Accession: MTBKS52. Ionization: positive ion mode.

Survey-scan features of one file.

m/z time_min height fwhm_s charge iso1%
518.453 16.04 2.3e1 5 - -
212.197 16.04 2.2e1 3 - -
200.163 16.05 7.1e1 4 - -
630.598 16.05 5.7e1 15 - -
658.623 16.05 5.5e1 5 - -
256.151 16.05 3.2e1 3 - -
407.332 16.05 2.8e1 5 - -
584.611 16.05 2.6e1 3 - -
654.581 16.05 1.8e1 2 - -
136.021 16.05 1.6e1 9 - -
632.612 16.06 6.9e1 8 - -
633.604 16.06 4.5e1 6 - -
617.567 16.06 4.1e1 4 - -
549.507 16.06 4.0e1 5 - -
670.612 16.06 3.5e1 6 - -
182.186 16.06 3.1e1 11 - -
183.136 16.06 2.7e1 3 - -
597.621 16.06 2.2e1 5 - -
636.632 16.07 7.1e1 12 - -
508.476 16.07 4.3e1 7 - -
243.882 16.07 3.8e1 3 - -
572.507 16.07 3.6e1 7 - -
601.542 16.07 2.9e1 5 - -
533.474 16.07 2.8e1 10 - -
466.418 16.07 2.1e1 8 - -
517.445 16.07 1.6e1 4 - -
609.608 16.07 5.6e1 20 - -
143.959 16.07 5.3e1 11 - -
688.659 16.07 5.2e1 3 - -
560.507 16.07 4.6e1 8 - -
546.495 16.07 4.2e1 8 - -
645.615 16.07 4.1e1 12 - -
586.528 16.07 3.2e1 4 - -
182.964 16.07 3.1e1 11 - -
336.318 16.07 1.5e1 4 - -
101.507 16.07 1.4e1 8 - -
593.573 16.08 5.6e1 6 - -
641.579 16.08 3.2e1 3 - -
702.679 16.08 3.0e1 6 - -
102.126 16.08 2.0e1 15 - -
610.619 16.09 6.4e1 7 - -
540.541 16.09 6.1e1 7 - -
551.531 16.09 3.9e1 14 - -
146.980 16.09 3.3e1 3 - -
694.706 16.09 3.2e1 8 - -
141.986 16.09 3.0e1 8 - -
468.442 16.09 2.5e1 6 - -
627.558 16.09 2.4e1 10 - -
748.756 16.09 2.2e1 6 - -
927.230 16.09 1.8e1 6 - -
624.624 16.10 6.3e1 7 - -
650.641 16.10 6.0e1 3 - -
588.543 16.10 5.8e1 37 - -
646.623 16.10 5.7e1 9 - -
676.661 16.10 5.6e1 13 - -
536.505 16.10 5.3e1 6 - -
553.540 16.10 3.5e1 6 - -
500.515 16.10 1.8e1 7 - -
105.956 16.10 1.4e1 4 - -
623.394 16.10 1.3e1 5 - -
579.557 16.11 5.8e1 22 - -
574.530 16.11 5.3e1 9 - -
631.589 16.11 4.2e1 11 - -
563.530 16.11 3.9e1 5 - -
539.531 16.11 3.6e1 4 - -
657.596 16.11 3.0e1 5 - -
544.490 16.11 2.3e1 3 - -
554.565 16.12 6.7e1 7 - -
548.518 16.12 5.3e1 6 - -
182.189 16.12 3.5e1 5 - -
655.561 16.12 1.8e1 5 - -
715.196 16.12 1.6e1 4 - -
427.292 16.12 1.3e1 4 - -
560.515 16.13 4.7e1 8 - -
649.636 16.13 4.2e1 6 - -
716.702 16.13 2.9e1 4 - -
487.361 16.13 1.8e1 4 - -
513.530 16.13 1.6e1 3 - -
619.436 16.13 1.4e1 5 - -
602.555 16.13 5.5e1 6 - -
520.480 16.13 3.7e1 8 - -
136.023 16.13 2.0e1 5 - -
650.654 16.14 6.8e1 3 - -
652.666 16.14 5.2e1 9 - -
184.983 16.14 4.8e1 7 - -
510.491 16.14 4.1e1 5 - -
549.517 16.14 3.3e1 7 - -
615.560 16.14 3.3e1 9 - -
684.647 16.14 2.9e1 3 - -
547.489 16.14 2.4e1 5 - -
103.958 16.14 2.3e1 8 - -
597.501 16.14 2.2e1 4 - -
646.611 16.15 6.7e1 6 - -
644.600 16.15 5.4e1 10 - -
522.500 16.15 4.2e1 3 - -
663.656 16.15 3.9e1 8 - -
699.618 16.15 3.3e1 5 - -
655.594 16.15 2.9e1 5 - -
541.554 16.15 2.9e1 4 - -
556.578 16.15 2.8e1 11 - -
710.683 16.15 2.7e1 5 - -
424.369 16.15 2.0e1 4 - -
142.993 16.15 1.9e1 9 - -
139.988 16.16 5.3e1 5 - -
526.529 16.16 5.1e1 14 - -
615.548 16.16 3.5e1 4 - -
413.277 16.16 2.8e1 8 - -
698.642 16.16 2.6e1 4 - -
599.532 16.16 2.1e1 7 - -
243.882 16.17 3.6e1 3 - -
555.562 16.17 3.3e1 7 - -
679.658 16.17 2.8e1 4 - -
519.461 16.17 2.2e1 9 - -
663.477 16.17 2.1e1 6 - -
113.019 16.17 1.7e1 8 - -
425.373 16.17 1.3e1 4 - -
621.601 16.18 5.1e1 5 - -
358.309 16.18 4.2e1 2 - -
674.653 16.18 4.2e1 4 - -
645.600 16.18 4.0e1 10 - -
535.481 16.18 3.2e1 3 - -
424.357 16.18 2.7e1 4 - -
509.464 16.18 2.6e1 3 - -
141.982 16.18 2.5e1 7 - -
445.318 16.18 2.3e1 4 - -
531.472 16.18 1.7e1 5 - -
250.177 16.18 5.9e1 4 - -
553.548 16.18 5.0e1 6 - -
688.670 16.18 4.4e1 5 - -
678.685 16.18 4.4e1 4 - -
718.705 16.18 2.9e1 3 - -
485.382 16.18 1.6e1 4 - -
610.611 16.19 6.8e1 7 - -
630.586 16.19 6.7e1 24 - -
595.584 16.19 5.2e1 3 - -
357.258 16.19 2.7e1 5 - -
593.580 16.20 5.8e1 7 - -
614.541 16.20 5.5e1 6 - -
583.587 16.20 3.7e1 4 - -
498.496 16.20 3.4e1 8 - -
243.889 16.20 3.0e1 4 - -
494.462 16.20 2.5e1 5 - -
733.729 16.20 1.9e1 3 - -
538.524 16.21 7.0e1 5 - -
616.572 16.21 5.8e1 10 - -
548.512 16.21 5.6e1 8 - -
567.551 16.21 5.1e1 4 - -
539.536 16.21 3.8e1 7 - -
520.493 16.21 3.5e1 5 - -
561.514 16.21 3.5e1 5 - -
586.520 16.21 3.3e1 5 - -
689.652 16.21 2.8e1 3 - -
517.447 16.21 1.4e1 6 - -
652.652 16.22 5.1e1 3 - -
658.623 16.22 4.7e1 6 - -
603.553 16.22 4.3e1 9 - -
549.508 16.22 4.1e1 4 - -
656.587 16.22 4.0e1 3 - -
659.618 16.22 3.5e1 7 - -
667.680 16.22 2.5e1 3 - -
339.347 16.22 2.4e1 7 - -
664.666 16.23 6.8e1 14 - -
582.587 16.23 6.7e1 5 - -
660.627 16.23 6.2e1 15 - -
714.664 16.23 3.6e1 8 - -
726.694 16.23 1.7e1 4 - -
650.648 16.24 7.1e1 4 - -
644.610 16.24 6.5e1 3 - -
602.559 16.24 6.1e1 13 - -
614.553 16.24 5.3e1 5 - -
700.656 16.24 4.3e1 9 - -
670.614 16.24 3.7e1 9 - -
661.643 16.24 3.7e1 3 - -
684.627 16.24 3.3e1 4 - -
629.576 16.24 3.1e1 9 - -
535.491 16.24 2.9e1 4 - -
512.404 16.24 1.9e1 4 - -
705.711 16.24 1.8e1 5 - -
145.957 16.24 1.8e1 3 - -
938.587 16.24 1.5e1 6 - -
662.644 16.24 6.3e1 6 - -
690.680 16.24 4.9e1 3 - -
688.658 16.24 4.8e1 6 - -
666.664 16.24 4.8e1 10 - -
647.627 16.24 4.7e1 4 - -
537.513 16.24 4.3e1 5 - -
707.650 16.24 1.9e1 4 - -
136.022 16.24 1.7e1 7 - -
245.885 16.24 1.5e1 5 - -
577.538 16.25 5.1e1 17 - -
642.584 16.25 4.2e1 5 - -
560.517 16.25 3.6e1 4 - -
722.681 16.25 2.9e1 4 - -
530.476 16.25 1.3e1 5 - -
657.227 16.26 7.0e1 3 - -
605.569 16.26 6.3e1 41 - -
524.518 16.26 4.8e1 3 - -
139.987 16.26 4.7e1 19 - -
563.523 16.26 3.9e1 8 - -
537.505 16.26 3.9e1 6 - -
